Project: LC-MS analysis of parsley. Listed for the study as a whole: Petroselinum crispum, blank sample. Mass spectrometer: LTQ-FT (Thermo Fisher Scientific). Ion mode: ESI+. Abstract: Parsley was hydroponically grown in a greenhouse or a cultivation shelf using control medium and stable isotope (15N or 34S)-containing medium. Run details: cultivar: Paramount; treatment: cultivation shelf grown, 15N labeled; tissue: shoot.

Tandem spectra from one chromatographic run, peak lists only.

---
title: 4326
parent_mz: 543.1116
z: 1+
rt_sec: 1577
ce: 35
mz: [233.1222, 309.0582, 319.1119, 336.3132, 337.0544, 412.0668, 413.1202, 525.2169]
int: [0.06, 0.13, 0.06, 0.15, 1.00, 0.08, 0.83, 0.11]

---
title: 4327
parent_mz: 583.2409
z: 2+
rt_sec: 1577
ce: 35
mz: [262.9572, 323.0500, 325.1447, 361.1249, 421.0585, 431.5286, 435.0042, 450.7015, 453.0972, 469.0399, 471.5999, 477.3383, 485.4755, 493.1205, 507.4926, 522.8584, 539.5488, 565.0994]
int: [0.14, 0.46, 0.16, 0.27, 0.17, 0.14, 0.13, 0.21, 0.21, 0.31, 0.13, 0.22, 0.13, 0.21, 0.23, 0.20, 0.14, 1.00]

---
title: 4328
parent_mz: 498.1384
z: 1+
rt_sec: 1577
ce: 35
mz: [275.9937, 336.0352, 360.0064, 378.0536, 420.1105, 438.0019]
int: [0.26, 0.33, 0.04, 0.17, 0.04, 1.00]

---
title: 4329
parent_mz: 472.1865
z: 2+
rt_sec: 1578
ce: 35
mz: [250.1078, 331.0372, 361.0262, 439.1401, 499.2882]
int: [0.06, 0.04, 1.00, 0.03, 0.06]

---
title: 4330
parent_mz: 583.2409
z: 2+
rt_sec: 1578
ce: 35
mz: [331.2454, 360.9294, 407.1249, 420.3165, 421.2144, 449.2310, 463.1597, 467.2886, 471.7963, 507.0389, 531.2956, 534.2116, 547.4399, 553.3028, 561.3076, 565.2990, 566.2305, 575.3674]
int: [0.21, 0.54, 0.14, 0.23, 0.18, 0.21, 0.21, 0.20, 0.51, 0.16, 0.20, 0.20, 0.25, 0.20, 0.27, 1.00, 0.19, 0.23]

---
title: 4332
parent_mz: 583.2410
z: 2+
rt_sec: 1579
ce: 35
mz: [187.1380, 317.1138, 361.1892, 375.3142, 417.2069, 420.3962, 437.4060, 449.3760, 452.9356, 467.1911, 469.1156, 539.5502, 547.3189, 564.8524, 565.4650, 571.8690, 573.8499, 634.9907]
int: [0.21, 0.19, 0.25, 0.19, 0.21, 0.22, 0.19, 0.20, 0.55, 0.19, 0.22, 0.23, 0.24, 1.00, 0.65, 0.29, 0.47, 0.19]

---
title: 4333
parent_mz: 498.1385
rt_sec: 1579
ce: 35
mz: [276.0401, 335.9717, 337.0486, 360.0897, 378.0638, 438.0433]
int: [0.24, 0.30, 0.03, 0.04, 0.16, 1.00]

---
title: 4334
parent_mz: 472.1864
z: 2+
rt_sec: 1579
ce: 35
mz: [249.9774, 330.9582, 360.9634, 361.6259, 499.2079]
int: [0.06, 0.03, 1.00, 0.03, 0.08]

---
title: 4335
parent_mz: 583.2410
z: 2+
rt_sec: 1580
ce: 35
mz: [269.1290, 354.8797, 361.1113, 365.4196, 407.2390, 421.2149, 433.0179, 434.7059, 449.3613, 450.6070, 453.3270, 471.8242, 508.7861, 561.4121, 565.3176, 566.3572, 568.7200, 663.8618]
int: [0.31, 0.23, 0.84, 0.23, 0.49, 0.54, 0.23, 0.51, 0.47, 0.30, 0.26, 0.24, 0.35, 0.30, 1.00, 0.58, 0.31, 0.25]

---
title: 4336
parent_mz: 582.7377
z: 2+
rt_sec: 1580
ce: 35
mz: [278.0675, 318.2488, 360.2735, 376.1672, 420.2643, 433.3586, 449.2390, 451.2914, 501.3076, 507.3745, 520.5185, 536.9308, 538.6556, 555.4843, 564.1569, 565.2667, 694.8543, 1016.2161]
int: [0.21, 0.27, 0.51, 0.20, 0.34, 0.47, 0.22, 0.41, 0.30, 0.16, 0.36, 0.26, 0.48, 0.20, 0.49, 1.00, 0.37, 0.16]

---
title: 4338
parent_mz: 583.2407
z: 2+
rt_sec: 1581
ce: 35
mz: [217.2239, 299.3389, 323.3796, 330.9103, 354.8218, 360.0554, 363.1780, 393.1207, 435.3519, 437.2287, 439.3238, 449.2888, 484.8210, 522.5266, 529.5104, 538.0887, 547.4138, 565.3752]
int: [0.14, 0.12, 0.12, 0.19, 0.12, 0.17, 0.16, 0.22, 0.34, 0.16, 0.17, 0.14, 0.28, 0.28, 0.15, 0.18, 0.27, 1.00]

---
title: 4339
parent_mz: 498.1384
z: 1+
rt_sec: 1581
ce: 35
mz: [276.0223, 335.9618, 337.0107, 360.0981, 378.0457, 419.9911, 438.0493]
int: [0.26, 0.32, 0.03, 0.04, 0.18, 0.03, 1.00]

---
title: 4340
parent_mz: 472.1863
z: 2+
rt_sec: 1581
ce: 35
mz: [249.9782, 331.0098, 360.9990, 361.7375, 499.0862]
int: [0.08, 0.05, 1.00, 0.04, 0.10]

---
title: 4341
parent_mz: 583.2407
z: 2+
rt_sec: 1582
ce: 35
mz: [247.0535, 361.1623, 381.7421, 407.3342, 421.1163, 449.2312, 450.5195, 454.5567, 459.1374, 462.7567, 472.3362, 499.1152, 519.4371, 529.4037, 547.3951, 565.3625, 566.3376, 740.9528]
int: [0.17, 0.79, 0.15, 0.13, 0.24, 0.27, 0.34, 0.15, 0.15, 0.13, 0.36, 0.20, 0.15, 0.14, 0.19, 1.00, 0.13, 0.17]

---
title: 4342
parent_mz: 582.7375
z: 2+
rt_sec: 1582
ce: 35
mz: [335.9866, 360.1216, 361.2435, 383.5341, 406.2125, 420.2049, 421.2047, 449.2356, 471.0590, 500.2288, 501.9442, 506.8151, 521.3301, 539.4829, 552.0682, 564.4536, 565.4387, 620.9558]
int: [0.33, 0.31, 0.59, 0.47, 0.43, 0.86, 0.42, 0.43, 0.32, 0.41, 0.46, 0.32, 0.50, 0.60, 0.32, 0.82, 1.00, 0.33]

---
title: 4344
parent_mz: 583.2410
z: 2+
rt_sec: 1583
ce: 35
mz: [300.9930, 315.1909, 371.2773, 389.2011, 400.5041, 403.0551, 417.3240, 421.5449, 451.4935, 453.2529, 463.4589, 469.1361, 518.0967, 538.6666, 539.4197, 546.6864, 555.4857, 565.0388]
int: [0.09, 0.10, 0.10, 0.13, 0.12, 0.16, 0.10, 0.20, 0.18, 0.11, 0.12, 0.16, 0.13, 0.19, 0.13, 0.10, 0.10, 1.00]

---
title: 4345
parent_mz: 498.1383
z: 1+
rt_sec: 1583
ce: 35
mz: [276.0905, 336.0182, 360.0184, 378.0507, 419.9678, 438.0594]
int: [0.23, 0.31, 0.04, 0.16, 0.04, 1.00]

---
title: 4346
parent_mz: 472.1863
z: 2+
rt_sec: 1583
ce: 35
mz: [249.9771, 331.0426, 360.9970, 499.1107]
int: [0.05, 0.04, 1.00, 0.08]

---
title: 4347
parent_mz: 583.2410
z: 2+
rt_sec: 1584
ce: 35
mz: [247.3004, 349.2181, 361.0952, 385.1105, 403.7488, 407.0988, 435.1439, 438.3797, 449.2127, 468.9660, 471.8004, 493.2759, 535.4639, 547.1741, 565.2606, 566.3091, 764.0112, 771.9147]
int: [0.13, 0.16, 1.00, 0.12, 0.20, 0.11, 0.51, 0.12, 0.17, 0.26, 0.26, 0.13, 0.12, 0.32, 0.68, 0.46, 0.19, 0.23]

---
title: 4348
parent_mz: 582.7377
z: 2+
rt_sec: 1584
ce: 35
mz: [219.1792, 360.2374, 361.0201, 375.3632, 400.1871, 401.9711, 434.1802, 434.9902, 451.2767, 477.3580, 516.2283, 522.1733, 539.0195, 548.5270, 552.5491, 564.3483, 565.3441, 570.9533]
int: [0.16, 0.47, 0.22, 0.17, 0.20, 0.17, 0.23, 0.17, 0.17, 0.24, 0.24, 0.17, 0.17, 0.34, 0.40, 0.33, 1.00, 0.17]

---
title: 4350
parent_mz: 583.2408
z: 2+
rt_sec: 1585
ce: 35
mz: [337.3083, 361.2386, 365.4302, 383.3120, 419.0632, 421.0974, 449.3719, 450.3325, 467.2697, 470.3708, 497.5037, 506.8032, 529.2987, 539.4285, 565.3032, 571.9985, 574.6566, 689.0198]
int: [0.11, 0.14, 0.10, 0.16, 0.10, 0.20, 0.10, 0.13, 0.10, 0.12, 0.12, 0.11, 0.15, 0.15, 1.00, 0.23, 0.13, 0.10]

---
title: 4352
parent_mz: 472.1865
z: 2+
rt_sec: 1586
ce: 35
mz: [250.0783, 331.1328, 361.0229, 439.0313, 499.1565]
int: [0.06, 0.04, 1.00, 0.03, 0.08]

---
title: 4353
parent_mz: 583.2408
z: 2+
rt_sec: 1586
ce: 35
mz: [246.8655, 361.1173, 407.3631, 421.1712, 435.0217, 449.2955, 465.2321, 468.9529, 493.5417, 517.4439, 519.3480, 529.1955, 539.0849, 547.2803, 565.2309, 575.6423, 780.5430, 866.7388]
int: [0.17, 0.36, 0.16, 0.29, 0.43, 0.15, 0.17, 0.29, 0.18, 0.15, 0.15, 0.16, 0.15, 0.20, 1.00, 0.22, 0.21, 0.13]

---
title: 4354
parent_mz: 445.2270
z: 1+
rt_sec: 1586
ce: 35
mz: [215.1436, 216.1664, 265.2125, 284.2859, 333.0913, 334.0524, 341.1110, 357.1699, 380.1087, 385.1648, 386.3622, 394.2921, 401.3430, 409.1024, 410.2517, 426.3766, 427.2279, 428.1341]
int: [0.71, 0.44, 0.12, 0.10, 0.14, 0.34, 0.08, 0.11, 0.14, 0.11, 0.09, 0.07, 0.13, 0.18, 0.09, 0.68, 1.00, 0.07]

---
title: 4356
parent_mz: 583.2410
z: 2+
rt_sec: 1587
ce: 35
mz: [243.2908, 272.3754, 289.1104, 335.2112, 337.0466, 354.9571, 361.0469, 421.1524, 435.2316, 447.7806, 453.2012, 469.2852, 511.5054, 520.5814, 523.1996, 563.3348, 565.1915, 647.6099]
int: [0.16, 0.12, 0.11, 0.25, 0.20, 0.19, 0.24, 0.45, 0.16, 0.11, 0.11, 0.17, 0.18, 0.28, 0.18, 0.64, 1.00, 0.11]

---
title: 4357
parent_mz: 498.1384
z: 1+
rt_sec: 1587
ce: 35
mz: [276.0729, 336.0510, 360.1443, 378.1887, 438.0721]
int: [0.26, 0.32, 0.04, 0.16, 1.00]

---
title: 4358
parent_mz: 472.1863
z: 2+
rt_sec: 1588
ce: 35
mz: [249.9932, 360.9857, 361.8266, 499.3076]
int: [0.06, 1.00, 0.04, 0.06]

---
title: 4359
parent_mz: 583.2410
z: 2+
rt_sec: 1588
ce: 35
mz: [243.1663, 354.6089, 361.1132, 375.9371, 403.1561, 421.2125, 425.3381, 436.0472, 469.0507, 471.8992, 485.2993, 508.4691, 523.1292, 527.2578, 537.7062, 565.2048, 574.9959, 931.0938]
int: [0.34, 0.31, 0.43, 0.16, 0.54, 0.63, 0.22, 0.23, 0.63, 0.56, 0.35, 0.30, 0.28, 0.16, 0.32, 1.00, 0.34, 0.24]

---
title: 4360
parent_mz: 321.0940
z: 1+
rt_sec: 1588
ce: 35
mz: [122.9772, 144.9355, 176.9315, 185.1104, 191.0738, 201.0129, 210.1366, 215.0099, 231.0191, 240.1158, 259.0033, 261.1249, 275.0925, 277.1397, 284.8661, 291.0690, 294.1191, 303.1896]
int: [0.08, 0.08, 0.07, 0.08, 0.08, 0.06, 0.17, 0.10, 0.12, 0.12, 0.06, 0.64, 0.60, 0.13, 0.12, 0.09, 0.10, 1.00]

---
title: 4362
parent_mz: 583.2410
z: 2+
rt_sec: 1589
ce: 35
mz: [211.2399, 246.9227, 361.1349, 420.9993, 431.1467, 445.2646, 448.9380, 467.0813, 469.1172, 485.2114, 515.4037, 521.6061, 551.4205, 563.1948, 564.6312, 565.3314, 571.2453, 691.4152]
int: [0.18, 0.19, 0.44, 0.38, 0.29, 0.19, 0.21, 0.28, 0.89, 0.25, 0.19, 0.20, 0.27, 0.20, 0.69, 1.00, 0.29, 0.22]

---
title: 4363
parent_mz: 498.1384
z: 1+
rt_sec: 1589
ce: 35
mz: [276.0728, 335.9875, 360.1299, 378.0533, 420.1310, 438.0118]
int: [0.27, 0.31, 0.04, 0.17, 0.03, 1.00]

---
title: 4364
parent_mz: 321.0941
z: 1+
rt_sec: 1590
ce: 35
mz: [114.9753, 144.9927, 158.9764, 199.2129, 215.1268, 219.0852, 230.1584, 231.1364, 257.0502, 260.9910, 263.0015, 264.2007, 275.2117, 277.2563, 279.0724, 280.1525, 291.2218, 303.0347]
int: [0.07, 0.24, 0.30, 0.09, 0.11, 0.10, 0.06, 0.12, 0.09, 0.25, 0.07, 0.08, 1.00, 0.08, 0.13, 0.11, 0.26, 0.83]

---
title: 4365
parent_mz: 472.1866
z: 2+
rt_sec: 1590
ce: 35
mz: [250.1420, 331.0717, 361.0441, 439.1512, 499.1310]
int: [0.06, 0.04, 1.00, 0.03, 0.09]

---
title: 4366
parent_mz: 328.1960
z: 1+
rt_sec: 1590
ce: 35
mz: [103.0981, 121.0371, 183.1085, 282.2187, 298.1400, 310.1684]
int: [0.05, 1.00, 0.03, 0.03, 0.04, 0.10]

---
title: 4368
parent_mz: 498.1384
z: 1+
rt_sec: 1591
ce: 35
mz: [276.1052, 336.0062, 360.1273, 378.0807, 438.0410]
int: [0.23, 0.29, 0.04, 0.15, 1.00]

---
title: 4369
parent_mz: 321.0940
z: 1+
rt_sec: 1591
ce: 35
mz: [145.0956, 149.1698, 159.1148, 162.9402, 203.0639, 210.1455, 215.1345, 219.0979, 230.9593, 239.9436, 247.0142, 261.0752, 275.1262, 279.0724, 285.1333, 290.9486, 292.7999, 303.0989]
int: [0.09, 0.08, 0.18, 0.09, 0.11, 0.10, 0.32, 0.13, 0.22, 0.07, 0.09, 0.46, 0.42, 0.21, 0.08, 0.17, 0.09, 1.00]

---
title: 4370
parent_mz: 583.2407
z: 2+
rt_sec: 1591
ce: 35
mz: [245.2674, 334.5714, 337.0348, 355.0224, 361.0906, 402.1168, 421.0551, 468.7140, 481.8388, 483.0444, 485.1935, 497.4223, 503.5423, 506.5736, 547.3837, 565.3588, 702.9296, 725.5861]
int: [0.12, 0.12, 0.34, 0.17, 0.39, 0.13, 0.29, 0.17, 0.29, 0.12, 0.36, 0.19, 0.11, 0.19, 0.11, 1.00, 0.13, 0.11]

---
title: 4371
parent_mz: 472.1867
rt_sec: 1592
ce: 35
mz: [249.9958, 310.0465, 330.9794, 361.0472, 361.7552, 439.0007]
int: [0.09, 0.03, 0.05, 1.00, 0.06, 0.04]

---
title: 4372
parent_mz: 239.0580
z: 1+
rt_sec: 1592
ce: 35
mz: [101.0184, 133.0349, 221.0144]
int: [0.06, 0.06, 1.00]

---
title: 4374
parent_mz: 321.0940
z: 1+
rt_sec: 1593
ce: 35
mz: [159.0829, 163.0427, 176.8373, 201.0586, 202.9115, 215.1726, 217.2694, 218.8960, 222.8796, 231.1332, 259.3121, 261.1371, 275.0621, 276.9966, 280.2654, 284.9848, 293.0460, 303.2180]
int: [0.52, 0.12, 0.11, 0.12, 0.19, 0.11, 0.37, 0.43, 0.10, 0.55, 0.16, 0.44, 0.78, 0.14, 0.13, 0.43, 0.10, 1.00]

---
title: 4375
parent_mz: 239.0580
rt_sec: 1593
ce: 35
mz: [100.9477, 132.9198, 221.0073]
int: [0.06, 0.05, 1.00]

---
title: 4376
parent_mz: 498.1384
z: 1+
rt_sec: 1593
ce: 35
mz: [276.1121, 335.9509, 337.0454, 360.0239, 378.1792, 420.1488, 438.0427]
int: [0.25, 0.31, 0.03, 0.04, 0.14, 0.03, 1.00]

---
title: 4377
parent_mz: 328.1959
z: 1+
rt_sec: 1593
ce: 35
mz: [103.0743, 121.0186, 310.2726]
int: [0.06, 1.00, 0.12]

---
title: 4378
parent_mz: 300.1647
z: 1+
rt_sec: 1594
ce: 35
mz: [103.0650, 120.9339]
int: [0.03, 1.00]

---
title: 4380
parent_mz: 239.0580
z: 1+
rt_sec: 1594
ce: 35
mz: [100.9409, 132.9463, 221.0189]
int: [0.06, 0.05, 1.00]

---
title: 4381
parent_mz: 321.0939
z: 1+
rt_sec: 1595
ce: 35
mz: [159.0583, 162.9687, 183.1923, 202.9220, 207.1262, 215.1899, 218.9781, 223.1133, 225.0265, 230.8681, 233.1755, 259.1584, 260.9813, 275.2098, 284.7838, 290.7252, 303.1332, 312.0424]
int: [0.48, 0.07, 0.08, 0.09, 0.06, 0.22, 0.12, 0.10, 0.09, 0.31, 0.05, 0.06, 0.48, 0.40, 0.19, 0.19, 1.00, 0.10]

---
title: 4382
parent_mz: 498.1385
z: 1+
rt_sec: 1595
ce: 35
mz: [275.9791, 335.9456, 360.1396, 378.1176, 420.0580, 438.0180]
int: [0.27, 0.33, 0.04, 0.18, 0.03, 1.00]

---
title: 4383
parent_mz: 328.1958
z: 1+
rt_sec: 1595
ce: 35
mz: [103.0529, 121.0318, 166.1240, 310.2632]
int: [0.06, 1.00, 0.03, 0.12]

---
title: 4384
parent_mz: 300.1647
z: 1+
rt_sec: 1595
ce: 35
mz: [103.0721, 121.0260, 281.1871, 282.0268, 286.0188]
int: [0.07, 1.00, 0.06, 0.08, 0.06]

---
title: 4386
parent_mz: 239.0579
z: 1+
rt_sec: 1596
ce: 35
mz: [100.9639, 132.9402, 221.0117]
int: [0.05, 0.05, 1.00]

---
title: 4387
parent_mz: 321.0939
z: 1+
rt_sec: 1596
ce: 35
mz: [141.1064, 159.1296, 196.8751, 201.0271, 211.0060, 219.2271, 221.1298, 222.9730, 231.0661, 232.8315, 243.1535, 249.1594, 261.1390, 273.0290, 275.0385, 277.0171, 284.9773, 303.1578]
int: [0.07, 1.00, 0.10, 0.07, 0.07, 0.07, 0.08, 0.10, 0.28, 0.12, 0.09, 0.14, 0.33, 0.07, 0.34, 0.09, 0.07, 0.68]

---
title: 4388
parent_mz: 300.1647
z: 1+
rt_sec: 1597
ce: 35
mz: [103.0361, 120.9960]
int: [0.04, 1.00]

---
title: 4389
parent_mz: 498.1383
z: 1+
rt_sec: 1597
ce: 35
mz: [276.0139, 335.9714, 360.1214, 378.1149, 420.1696, 438.0396]
int: [0.26, 0.31, 0.04, 0.15, 0.03, 1.00]

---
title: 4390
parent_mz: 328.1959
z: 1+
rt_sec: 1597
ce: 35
mz: [102.9965, 120.9868, 166.1194]
int: [0.11, 1.00, 0.04]

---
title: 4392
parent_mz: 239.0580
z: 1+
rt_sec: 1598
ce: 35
mz: [100.9763, 132.9516, 221.0025]
int: [0.05, 0.04, 1.00]

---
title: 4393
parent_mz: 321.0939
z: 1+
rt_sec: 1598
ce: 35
mz: [140.9988, 144.9911, 159.0386, 162.9058, 214.9397, 219.0824, 222.9071, 231.1352, 235.0988, 242.7219, 255.0301, 259.1273, 261.1593, 275.0479, 285.1414, 291.1763, 301.2064, 303.0439]
int: [0.10, 0.13, 0.62, 0.15, 0.14, 0.22, 0.11, 0.29, 0.11, 0.25, 0.18, 0.11, 0.60, 0.28, 0.10, 0.15, 0.07, 1.00]

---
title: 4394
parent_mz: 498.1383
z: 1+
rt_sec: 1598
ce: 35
mz: [275.9746, 335.9908, 360.0453, 378.0152, 438.0454]
int: [0.27, 0.31, 0.04, 0.17, 1.00]

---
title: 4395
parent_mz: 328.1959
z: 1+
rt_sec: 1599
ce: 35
mz: [102.9926, 120.9760, 310.2597]
int: [0.06, 1.00, 0.11]

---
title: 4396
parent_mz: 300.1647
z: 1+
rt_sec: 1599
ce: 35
mz: [103.0414, 121.0462, 281.3235, 282.7161, 286.0480]
int: [0.03, 1.00, 0.09, 0.59, 0.03]

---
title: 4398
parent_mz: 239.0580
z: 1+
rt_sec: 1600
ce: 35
mz: [100.9410, 133.0009, 220.9980]
int: [0.06, 0.06, 1.00]

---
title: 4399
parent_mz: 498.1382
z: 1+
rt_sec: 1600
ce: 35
mz: [276.0031, 335.9688, 337.0633, 360.0440, 378.0123, 420.0862, 438.0630]
int: [0.23, 0.29, 0.04, 0.04, 0.15, 0.04, 1.00]

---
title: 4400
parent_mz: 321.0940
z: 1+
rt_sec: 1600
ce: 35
mz: [129.0287, 141.0335, 149.1079, 158.9752, 187.2041, 200.9213, 202.7646, 211.0681, 219.1087, 222.9824, 231.0307, 261.1591, 274.9311, 277.1805, 285.1028, 292.8841, 301.1365, 303.2176]
int: [0.06, 0.17, 0.09, 0.51, 0.05, 0.05, 0.14, 0.05, 0.11, 0.08, 0.21, 0.25, 0.39, 0.06, 0.13, 0.08, 0.08, 1.00]

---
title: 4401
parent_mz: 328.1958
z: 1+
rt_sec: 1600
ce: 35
mz: [102.9969, 121.0332, 309.1829, 310.2720]
int: [0.08, 1.00, 0.05, 0.08]

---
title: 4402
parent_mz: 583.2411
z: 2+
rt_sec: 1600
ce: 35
mz: [319.1971, 342.9661, 360.5543, 361.1735, 407.3726, 413.9263, 421.1260, 452.7387, 469.3020, 485.2006, 492.9312, 495.5379, 537.1655, 539.3536, 546.1708, 552.4645, 564.3894, 565.4139]
int: [0.14, 0.22, 0.43, 1.00, 0.16, 0.17, 0.42, 0.45, 0.14, 0.50, 0.21, 0.14, 0.32, 0.14, 0.15, 0.15, 0.19, 0.48]

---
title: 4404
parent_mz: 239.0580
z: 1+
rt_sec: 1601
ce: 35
mz: [100.9627, 133.0168, 221.0176]
int: [0.05, 0.05, 1.00]

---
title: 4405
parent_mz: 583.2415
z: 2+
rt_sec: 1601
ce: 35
mz: [339.0892, 361.0721, 420.2834, 421.1838, 431.3619, 443.3586, 453.2917, 463.3179, 464.9401, 469.1138, 484.7312, 485.3529, 507.0797, 530.7177, 539.3958, 547.2076, 563.7545, 565.1899]
int: [0.13, 0.36, 0.19, 0.17, 0.13, 0.12, 0.17, 0.12, 0.16, 0.12, 0.45, 0.53, 0.17, 0.16, 0.31, 0.29, 0.19, 1.00]

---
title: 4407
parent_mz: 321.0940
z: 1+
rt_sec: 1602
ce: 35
mz: [140.8876, 149.0761, 159.0338, 203.0252, 207.0207, 214.9559, 219.0934, 222.9370, 231.0952, 261.0396, 263.1880, 275.0876, 277.2952, 291.1782, 293.2310, 303.1451, 306.0422, 311.8729]
int: [0.11, 0.15, 0.45, 0.17, 0.09, 0.09, 0.12, 0.09, 0.20, 0.24, 0.08, 0.45, 0.07, 0.28, 0.14, 1.00, 0.15, 0.11]

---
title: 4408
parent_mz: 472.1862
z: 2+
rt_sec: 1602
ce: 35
mz: [249.9380, 331.0320, 361.0078, 361.7494, 439.1122, 499.2118]
int: [0.07, 0.03, 1.00, 0.04, 0.03, 0.07]

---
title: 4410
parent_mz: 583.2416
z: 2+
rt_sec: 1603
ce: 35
mz: [360.6024, 385.1902, 391.3757, 401.3382, 407.2825, 416.5943, 450.3519, 452.9222, 464.6393, 469.0359, 483.0109, 495.1177, 503.5038, 514.5161, 539.3271, 550.3256, 564.5920, 565.2759]
int: [0.41, 0.21, 0.31, 0.19, 0.24, 0.23, 0.30, 0.53, 0.32, 0.17, 0.18, 0.22, 0.18, 0.17, 0.20, 0.25, 0.44, 1.00]

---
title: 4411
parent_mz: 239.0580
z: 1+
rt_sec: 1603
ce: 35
mz: [100.9740, 132.9844, 221.0097]
int: [0.06, 0.05, 1.00]

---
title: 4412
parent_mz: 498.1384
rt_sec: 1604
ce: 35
mz: [276.0940, 336.0098, 360.1356, 378.0587, 420.1335, 438.0968]
int: [0.25, 0.31, 0.03, 0.16, 0.04, 1.00]

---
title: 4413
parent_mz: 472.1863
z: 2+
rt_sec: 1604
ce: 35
mz: [249.9787, 331.0109, 361.0171, 361.7165, 499.1934]
int: [0.06, 0.04, 1.00, 0.03, 0.07]

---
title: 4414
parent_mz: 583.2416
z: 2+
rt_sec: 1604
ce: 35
mz: [319.2066, 331.2399, 337.0843, 349.3063, 351.3844, 354.9515, 361.0537, 407.3932, 453.0734, 463.1447, 469.0729, 471.9138, 485.1166, 539.2131, 550.2005, 565.4207, 566.5247, 692.1265]
int: [0.13, 0.10, 0.10, 0.12, 0.11, 0.14, 0.78, 0.18, 0.13, 0.09, 0.24, 1.00, 0.21, 0.17, 0.11, 0.63, 0.14, 0.16]

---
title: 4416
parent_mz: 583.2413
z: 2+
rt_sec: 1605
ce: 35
mz: [354.7653, 361.0876, 391.1719, 407.1496, 445.7972, 449.3063, 452.8804, 464.9691, 469.1830, 473.3030, 483.0400, 515.7215, 532.4684, 539.1739, 551.0566, 564.7922, 565.5421, 695.0349]
int: [0.19, 0.45, 0.13, 0.19, 0.15, 0.18, 0.16, 0.32, 0.24, 0.13, 0.14, 0.18, 0.16, 0.24, 0.13, 0.29, 1.00, 0.16]
